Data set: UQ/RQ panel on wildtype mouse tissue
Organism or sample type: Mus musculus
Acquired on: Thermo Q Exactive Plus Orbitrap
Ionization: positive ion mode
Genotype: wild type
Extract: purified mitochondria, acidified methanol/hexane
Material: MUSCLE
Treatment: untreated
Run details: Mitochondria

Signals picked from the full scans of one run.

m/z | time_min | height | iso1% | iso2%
656.539 | 4.47 | 3.3e4 | - | -
643.373 | 4.47 | 3.0e4 | - | -
910.725 | 4.47 | 2.8e4 | - | -
704.606 | 4.47 | 2.7e4 | - | -
737.636 | 4.47 | 2.4e4 | - | -
793.537 | 4.47 | 2.4e4 | - | -
625.583 | 4.47 | 2.2e4 | - | -
630.620 | 4.47 | 2.1e4 | - | -
655.017 | 4.47 | 2.0e4 | - | -
632.637 | 4.47 | 1.5e4 | - | -
856.665 | 4.48 | 2.7e4 | - | -
663.572 | 4.48 | 1.4e4 | - | -
795.695 | 4.50 | 4.6e4 | - | -
716.233 | 4.50 | 3.5e4 | - | -
796.538 | 4.50 | 3.1e4 | - | -
795.530 | 4.50 | 3.0e4 | - | -
762.654 | 4.50 | 2.7e4 | - | -
734.557 | 4.50 | 2.6e4 | - | -
782.518 | 4.50 | 2.4e4 | - | -
691.035 | 4.50 | 1.6e4 | - | -
749.410 | 4.50 | 1.5e4 | - | -
733.404 | 4.51 | 4.9e4 | 35 | -
924.756 | 4.51 | 4.5e4 | - | -
794.550 | 4.51 | 4.5e4 | - | -
737.658 | 4.51 | 3.7e4 | - | -
615.487 | 4.51 | 3.5e4 | - | -
976.746 | 4.51 | 3.4e4 | - | -
900.649 | 4.51 | 2.3e4 | - | -
820.714 | 4.52 | 4.8e4 | 55 | -
610.541 | 4.52 | 4.1e4 | - | -
668.609 | 4.52 | 3.9e4 | - | -
627.561 | 4.52 | 2.7e4 | - | -
665.603 | 4.52 | 1.9e4 | - | -
686.184 | 4.52 | 1.7e4 | - | -
629.553 | 4.53 | 4.9e4 | - | -
776.651 | 4.53 | 4.9e4 | - | -
851.569 | 4.53 | 4.9e4 | - | -
848.619 | 4.53 | 4.8e4 | - | -
882.716 | 4.53 | 4.5e4 | - | -
853.736 | 4.53 | 4.3e4 | - | -
873.638 | 4.53 | 4.2e4 | - | -
623.571 | 4.53 | 3.9e4 | - | -
996.799 | 4.53 | 3.8e4 | - | -
620.546 | 4.53 | 3.6e4 | - | -
970.756 | 4.53 | 3.4e4 | - | -
966.791 | 4.53 | 2.9e4 | - | -
735.638 | 4.53 | 2.8e4 | - | -
651.605 | 4.53 | 2.8e4 | - | -
655.584 | 4.53 | 2.5e4 | - | -
999.762 | 4.53 | 1.4e4 | - | -
687.187 | 4.53 | 1.3e4 | - | -
753.658 | 4.54 | 4.9e4 | - | -
913.727 | 4.54 | 4.6e4 | - | -
681.609 | 4.54 | 4.5e4 | - | -
751.651 | 4.54 | 4.4e4 | - | -
876.636 | 4.54 | 4.1e4 | - | -
675.514 | 4.54 | 3.9e4 | - | -
653.564 | 4.54 | 3.7e4 | - | -
974.753 | 4.54 | 3.6e4 | - | -
966.775 | 4.54 | 3.5e4 | - | -
879.750 | 4.54 | 3.3e4 | - | -
855.705 | 4.54 | 3.2e4 | - | -
988.736 | 4.54 | 3.2e4 | 97 | 97
777.668 | 4.54 | 3.2e4 | - | -
986.769 | 4.54 | 3.0e4 | - | -
739.652 | 4.54 | 2.8e4 | - | -
677.595 | 4.54 | 2.8e4 | - | -
670.402 | 4.54 | 2.6e4 | - | -
647.575 | 4.54 | 2.6e4 | - | -
667.612 | 4.54 | 2.5e4 | - | -
749.652 | 4.54 | 2.5e4 | - | -
619.438 | 4.54 | 2.4e4 | - | -
748.648 | 4.54 | 2.2e4 | - | -
630.484 | 4.54 | 2.1e4 | - | -
616.581 | 4.55 | 4.9e4 | - | -
909.722 | 4.55 | 4.9e4 | - | -
616.464 | 4.55 | 4.5e4 | - | -
924.781 | 4.55 | 4.5e4 | - | -
950.779 | 4.55 | 4.5e4 | - | -
790.593 | 4.55 | 4.1e4 | - | -
777.540 | 4.55 | 3.9e4 | - | -
880.754 | 4.55 | 3.9e4 | - | -
978.796 | 4.55 | 3.6e4 | - | -
748.532 | 4.55 | 3.2e4 | - | -
781.687 | 4.55 | 2.9e4 | - | -
718.620 | 4.55 | 2.9e4 | - | -
997.786 | 4.55 | 2.8e4 | - | -
965.744 | 4.55 | 2.5e4 | - | -
779.679 | 4.55 | 2.5e4 | - | -
765.517 | 4.55 | 2.0e4 | - | -
635.451 | 4.55 | 2.0e4 | - | -
671.570 | 4.56 | 4.1e4 | - | -
733.419 | 4.56 | 1.8e4 | - | -
718.541 | 4.57 | 4.7e4 | - | -
601.463 | 4.57 | 2.0e4 | - | -
674.592 | 4.58 | 3.8e4 | 60 | -
620.570 | 4.58 | 3.5e4 | - | -
778.553 | 4.58 | 3.5e4 | - | -
907.650 | 4.58 | 2.2e4 | - | -
609.309 | 4.58 | 1.4e4 | - | -
732.652 | 4.59 | 4.8e4 | - | -
826.681 | 4.59 | 4.7e4 | - | -
633.559 | 4.59 | 1.4e4 | - | -
821.573 | 4.59 | 1.4e4 | - | -
754.639 | 4.60 | 4.4e4 | - | -
934.767 | 4.60 | 3.6e4 | - | -
718.408 | 4.60 | 3.0e4 | 62 | -
845.643 | 4.60 | 2.9e4 | - | -
954.774 | 4.60 | 2.0e4 | - | -
656.524 | 4.61 | 4.9e4 | - | -
840.678 | 4.61 | 4.3e4 | 83 | -
668.615 | 4.61 | 4.2e4 | - | -
727.614 | 4.61 | 3.8e4 | - | -
630.570 | 4.61 | 3.6e4 | - | -
870.714 | 4.61 | 3.6e4 | - | -
790.675 | 4.61 | 3.1e4 | - | -
923.765 | 4.61 | 2.9e4 | - | -
623.590 | 4.61 | 2.4e4 | - | -
902.688 | 4.61 | 2.4e4 | 81 | -
810.562 | 4.61 | 2.2e4 | - | -
859.687 | 4.62 | 4.8e4 | - | -
627.448 | 4.62 | 4.8e4 | - | -
650.614 | 4.62 | 4.6e4 | - | -
642.497 | 4.62 | 4.5e4 | - | -
689.610 | 4.62 | 3.6e4 | - | -
631.576 | 4.62 | 3.6e4 | - | -
898.749 | 4.62 | 3.3e4 | - | -
769.611 | 4.62 | 2.4e4 | - | -
798.672 | 4.63 | 3.9e4 | - | -
742.616 | 4.63 | 3.5e4 | - | -
883.709 | 4.63 | 3.2e4 | - | -
929.719 | 4.63 | 2.8e4 | - | -
854.723 | 4.63 | 2.5e4 | - | -
853.722 | 4.63 | 2.5e4 | - | -
690.628 | 4.63 | 2.5e4 | - | -
632.479 | 4.63 | 2.3e4 | - | -
667.627 | 4.63 | 2.2e4 | - | -
748.669 | 4.63 | 1.8e4 | - | -
890.750 | 4.64 | 4.5e4 | - | -
938.731 | 4.64 | 2.6e4 | - | -
974.771 | 4.64 | 1.8e4 | - | -
600.465 | 4.65 | 4.6e4 | - | -
748.551 | 4.65 | 3.2e4 | - | -
873.727 | 4.67 | 4.8e4 | - | -
948.752 | 4.67 | 4.3e4 | - | -
777.572 | 4.70 | 4.8e4 | - | -
756.503 | 4.70 | 3.4e4 | - | -
840.656 | 4.71 | 4.3e4 | - | -
845.623 | 4.71 | 4.2e4 | - | -
797.519 | 4.71 | 4.1e4 | - | -
841.510 | 4.73 | 4.6e4 | - | -
855.332 | 4.73 | 4.5e4 | - | -
788.618 | 4.73 | 4.5e4 | - | -
616.466 | 4.73 | 3.9e4 | - | -
948.748 | 4.73 | 3.4e4 | - | -
796.539 | 4.74 | 4.8e4 | - | -
611.459 | 4.74 | 4.3e4 | 55 | -
696.475 | 4.75 | 4.3e4 | - | -
760.201 | 4.75 | 3.3e4 | - | -
762.197 | 4.75 | 1.7e4 | - | -
779.559 | 4.75 | 1.7e4 | - | -
794.570 | 4.76 | 3.6e4 | - | -
735.530 | 4.76 | 3.3e4 | - | -
749.532 | 4.76 | 2.5e4 | - | -
641.468 | 4.76 | 2.4e4 | - | -
852.695 | 4.77 | 4.7e4 | - | -
777.559 | 4.77 | 4.6e4 | - | -
946.742 | 4.77 | 2.6e4 | - | -
626.580 | 4.77 | 2.0e4 | - | -
956.755 | 4.77 | 1.9e4 | - | -
817.451 | 4.78 | 4.8e4 | - | -
701.525 | 4.78 | 4.6e4 | - | -
650.616 | 4.78 | 4.3e4 | 38 | -
743.627 | 4.78 | 4.3e4 | - | -
911.717 | 4.78 | 4.3e4 | - | -
728.605 | 4.78 | 4.2e4 | - | -
923.753 | 4.78 | 3.9e4 | 78 | 87
886.706 | 4.78 | 3.6e4 | 74 | -
720.655 | 4.78 | 3.4e4 | - | -
917.710 | 4.78 | 3.2e4 | - | -
845.644 | 4.78 | 3.2e4 | - | -
760.567 | 4.78 | 3.1e4 | - | -
822.720 | 4.78 | 3.1e4 | - | -
891.674 | 4.78 | 3.1e4 | - | -
967.770 | 4.78 | 3.0e4 | - | -
706.634 | 4.78 | 3.0e4 | - | -
904.746 | 4.78 | 2.7e4 | - | -
818.468 | 4.78 | 2.5e4 | - | -
916.731 | 4.78 | 2.3e4 | - | -
960.755 | 4.78 | 2.3e4 | - | -
849.588 | 4.78 | 2.1e4 | - | -
831.692 | 4.78 | 2.0e4 | - | -
722.653 | 4.79 | 4.6e4 | 43 | 67
913.730 | 4.79 | 4.3e4 | - | -
935.721 | 4.79 | 4.2e4 | - | -
922.754 | 4.79 | 4.1e4 | - | -
802.659 | 4.79 | 3.7e4 | - | -
694.634 | 4.79 | 3.7e4 | - | -
617.504 | 4.79 | 3.7e4 | - | -
918.753 | 4.79 | 3.5e4 | - | -
689.520 | 4.79 | 3.4e4 | - | -
826.694 | 4.79 | 3.4e4 | - | -
962.789 | 4.79 | 3.4e4 | - | -
840.703 | 4.79 | 3.4e4 | - | -
778.706 | 4.79 | 3.3e4 | - | -
846.643 | 4.79 | 3.3e4 | - | -
939.748 | 4.79 | 2.9e4 | - | -
927.729 | 4.79 | 2.8e4 | - | -
882.718 | 4.79 | 2.8e4 | - | -
824.687 | 4.79 | 2.5e4 | - | -
938.754 | 4.79 | 2.5e4 | - | -
954.770 | 4.79 | 2.5e4 | - | -
690.524 | 4.79 | 2.5e4 | - | -
779.691 | 4.79 | 1.9e4 | - | -
924.263 | 4.79 | 1.2e4 | - | -
941.744 | 4.80 | 4.8e4 | 91 | 63
692.641 | 4.80 | 4.5e4 | - | -
635.457 | 4.80 | 4.0e4 | - | -
684.592 | 4.80 | 3.5e4 | - | -
774.675 | 4.80 | 3.2e4 | - | -
801.649 | 4.80 | 3.2e4 | - | -
643.511 | 4.80 | 3.2e4 | - | -
857.697 | 4.80 | 3.1e4 | - | -
687.568 | 4.80 | 3.1e4 | - | -
800.662 | 4.80 | 3.1e4 | - | -
873.702 | 4.80 | 2.9e4 | - | -
859.684 | 4.80 | 2.7e4 | - | -
958.732 | 4.80 | 2.5e4 | - | -
693.653 | 4.80 | 2.1e4 | - | -
955.751 | 4.80 | 2.1e4 | - | -
804.703 | 4.80 | 1.5e4 | - | -
707.658 | 4.80 | 1.4e4 | - | -
850.243 | 4.80 | 1.4e4 | - | -
665.597 | 4.80 | 1.3e4 | - | -
668.614 | 4.81 | 5.0e4 | - | -
806.730 | 4.81 | 4.9e4 | - | -
727.609 | 4.81 | 4.3e4 | - | -
847.618 | 4.81 | 4.1e4 | - | -
742.618 | 4.81 | 3.4e4 | - | -
816.689 | 4.81 | 3.0e4 | - | -
820.724 | 4.81 | 2.7e4 | - | -
676.598 | 4.81 | 2.1e4 | - | -
678.596 | 4.81 | 2.0e4 | - | -
632.483 | 4.81 | 1.7e4 | - | -
925.262 | 4.81 | 1.5e4 | - | -
716.539 | 4.82 | 4.5e4 | - | -
811.685 | 4.82 | 2.4e4 | - | -
807.714 | 4.82 | 2.3e4 | - | -
688.613 | 4.82 | 2.2e4 | - | -
640.592 | 4.83 | 4.6e4 | - | -
740.651 | 4.83 | 4.2e4 | - | -
771.646 | 4.83 | 4.0e4 | - | -
772.641 | 4.83 | 3.8e4 | - | -
738.654 | 4.83 | 3.6e4 | - | -
704.410 | 4.83 | 3.6e4 | - | -
726.605 | 4.83 | 3.3e4 | - | -
704.527 | 4.83 | 3.2e4 | - | -
613.624 | 4.83 | 3.1e4 | - | -
872.728 | 4.83 | 2.5e4 | - | -
957.711 | 4.83 | 1.6e4 | - | -
669.505 | 4.83 | 1.5e4 | - | -
672.614 | 4.84 | 4.9e4 | 63 | -
672.513 | 4.84 | 4.7e4 | 40 | -
847.626 | 4.84 | 4.6e4 | - | -
739.653 | 4.84 | 3.9e4 | - | -
620.609 | 4.84 | 3.6e4 | - | -
619.532 | 4.84 | 3.2e4 | - | -
630.629 | 4.84 | 2.6e4 | - | -
990.712 | 4.84 | 2.6e4 | 70 | -
651.543 | 4.84 | 2.4e4 | - | -
718.568 | 4.84 | 2.3e4 | - | -
647.433 | 4.84 | 2.2e4 | - | -
972.747 | 4.84 | 1.8e4 | - | -
720.536 | 4.84 | 1.8e4 | - | -
766.517 | 4.85 | 4.4e4 | - | -
730.653 | 4.85 | 4.2e4 | - | -
712.619 | 4.85 | 3.6e4 | - | -
713.626 | 4.85 | 3.6e4 | - | -
601.558 | 4.85 | 2.9e4 | - | -
749.543 | 4.85 | 2.2e4 | - | -
904.735 | 4.85 | 2.0e4 | - | -
767.533 | 4.85 | 2.0e4 | - | -
931.706 | 4.85 | 1.5e4 | - | -
639.493 | 4.86 | 4.5e4 | - | -
660.489 | 4.86 | 4.0e4 | - | -
883.703 | 4.86 | 3.4e4 | - | -
803.593 | 4.86 | 2.6e4 | - | -
977.758 | 4.86 | 2.6e4 | - | -
865.627 | 4.87 | 4.6e4 | 74 | -
862.619 | 4.87 | 2.5e4 | - | -
656.518 | 4.87 | 2.2e4 | - | -
954.752 | 4.87 | 2.2e4 | - | -
669.598 | 4.87 | 1.9e4 | - | -
848.635 | 4.87 | 1.7e4 | - | -
605.404 | 4.87 | 1.6e4 | - | -
703.544 | 4.88 | 3.3e4 | - | -
748.545 | 4.88 | 2.6e4 | - | -
946.722 | 4.88 | 2.4e4 | 77 | -
912.723 | 4.88 | 2.3e4 | - | -
746.548 | 4.88 | 2.3e4 | - | -
649.611 | 4.88 | 1.8e4 | - | -
761.399 | 4.88 | 1.6e4 | - | -
720.045 | 4.88 | 1.3e4 | - | -
606.968 | 4.88 | 1.2e4 | - | -
607.601 | 4.89 | 1.4e4 | - | -
662.615 | 4.89 | 1.4e4 | - | -
900.691 | 4.90 | 4.4e4 | - | -
607.529 | 4.90 | 3.9e4 | - | -
964.816 | 4.90 | 3.3e4 | - | -
901.711 | 4.90 | 3.1e4 | - | -
902.713 | 4.90 | 2.9e4 | - | -
933.702 | 4.90 | 2.1e4 | - | -
629.606 | 4.91 | 3.8e4 | - | -
625.597 | 4.91 | 2.6e4 | - | -
688.630 | 4.91 | 1.2e4 | - | -
696.639 | 4.92 | 3.3e4 | - | -
820.744 | 4.92 | 3.0e4 | - | -
928.764 | 4.92 | 2.5e4 | - | -
720.662 | 4.92 | 2.2e4 | - | -
838.721 | 4.92 | 1.8e4 | - | -
739.094 | 4.92 | 1.2e4 | - | -
671.603 | 4.94 | 4.0e4 | - | -
813.703 | 4.94 | 4.0e4 | - | -
643.500 | 4.94 | 3.5e4 | - | -
729.635 | 4.94 | 2.9e4 | - | -
774.255 | 4.94 | 2.0e4 | - | -
824.709 | 4.94 | 1.8e4 | - | -
797.681 | 4.94 | 1.8e4 | - | -
776.244 | 4.94 | 1.7e4 | - | -
687.628 | 4.95 | 3.3e4 | - | -
864.268 | 4.95 | 3.3e4 | - | -
715.630 | 4.95 | 3.0e4 | - | -
694.653 | 4.95 | 2.8e4 | - | -
650.626 | 4.95 | 2.7e4 | - | -
712.613 | 4.95 | 2.6e4 | - | -
654.612 | 4.95 | 2.6e4 | - | -
760.667 | 4.95 | 2.4e4 | - | -
866.271 | 4.95 | 2.2e4 | - | -
642.507 | 4.96 | 4.9e4 | - | -
614.625 | 4.96 | 4.5e4 | - | -
785.672 | 4.96 | 4.4e4 | - | -
937.739 | 4.96 | 4.3e4 | - | -
680.579 | 4.96 | 3.7e4 | - | -
666.637 | 4.96 | 3.7e4 | 49 | 86
894.722 | 4.96 | 3.6e4 | - | -
683.500 | 4.96 | 3.2e4 | - | -
892.680 | 4.96 | 2.9e4 | - | -
927.736 | 4.96 | 2.8e4 | - | -
829.707 | 4.96 | 2.7e4 | - | -
669.416 | 4.96 | 2.5e4 | - | -
840.705 | 4.96 | 2.5e4 | - | -
908.703 | 4.96 | 2.3e4 | - | -
627.477 | 4.96 | 1.7e4 | - | -
768.114 | 4.96 | 1.5e4 | - | -
726.615 | 4.97 | 4.3e4 | - | -
817.456 | 4.97 | 4.2e4 | - | -
634.619 | 4.97 | 4.2e4 | 44 | -
631.552 | 4.97 | 4.2e4 | - | -
883.703 | 4.97 | 4.0e4 | - | -
641.504 | 4.97 | 3.9e4 | - | -
830.689 | 4.97 | 3.5e4 | - | -
708.644 | 4.97 | 3.4e4 | - | -
907.665 | 4.97 | 3.1e4 | - | -
770.653 | 4.97 | 3.0e4 | - | -
925.747 | 4.97 | 2.9e4 | - | -
969.764 | 4.97 | 2.8e4 | - | -
710.651 | 4.97 | 2.7e4 | - | -
720.682 | 4.97 | 2.5e4 | - | -
697.635 | 4.97 | 2.5e4 | - | -
860.742 | 4.97 | 2.4e4 | - | -
940.750 | 4.97 | 2.4e4 | - | -
685.555 | 4.97 | 2.1e4 | - | -
659.514 | 4.97 | 1.6e4 | - | -
864.783 | 4.97 | 1.5e4 | - | -
984.766 | 4.97 | 1.4e4 | - | -
963.757 | 4.97 | 1.3e4 | - | -
764.706 | 4.98 | 3.8e4 | - | -
736.679 | 4.98 | 3.7e4 | 44 | 66
722.662 | 4.98 | 3.0e4 | - | -
635.465 | 4.98 | 2.9e4 | - | -
797.135 | 4.98 | 2.4e4 | - | -
663.637 | 4.98 | 2.4e4 | - | -
822.749 | 4.98 | 2.3e4 | - | -
816.661 | 4.98 | 2.2e4 | - | -
865.681 | 4.98 | 2.2e4 | - | -
747.555 | 4.98 | 2.0e4 | - | -
954.770 | 4.98 | 1.7e4 | - | -
687.555 | 4.98 | 1.7e4 | - | -
882.737 | 4.98 | 1.7e4 | - | -
971.751 | 4.98 | 1.6e4 | - | -
678.638 | 4.99 | 4.6e4 | - | -
935.719 | 4.99 | 4.5e4 | 72 | -
923.766 | 4.99 | 4.2e4 | - | -
891.686 | 4.99 | 3.7e4 | - | -
611.350 | 4.99 | 3.3e4 | - | -
899.739 | 4.99 | 3.3e4 | - | -
776.711 | 4.99 | 3.1e4 | 78 | -
902.694 | 4.99 | 2.9e4 | - | -
880.770 | 4.99 | 2.8e4 | - | -
934.709 | 4.99 | 2.8e4 | - | -
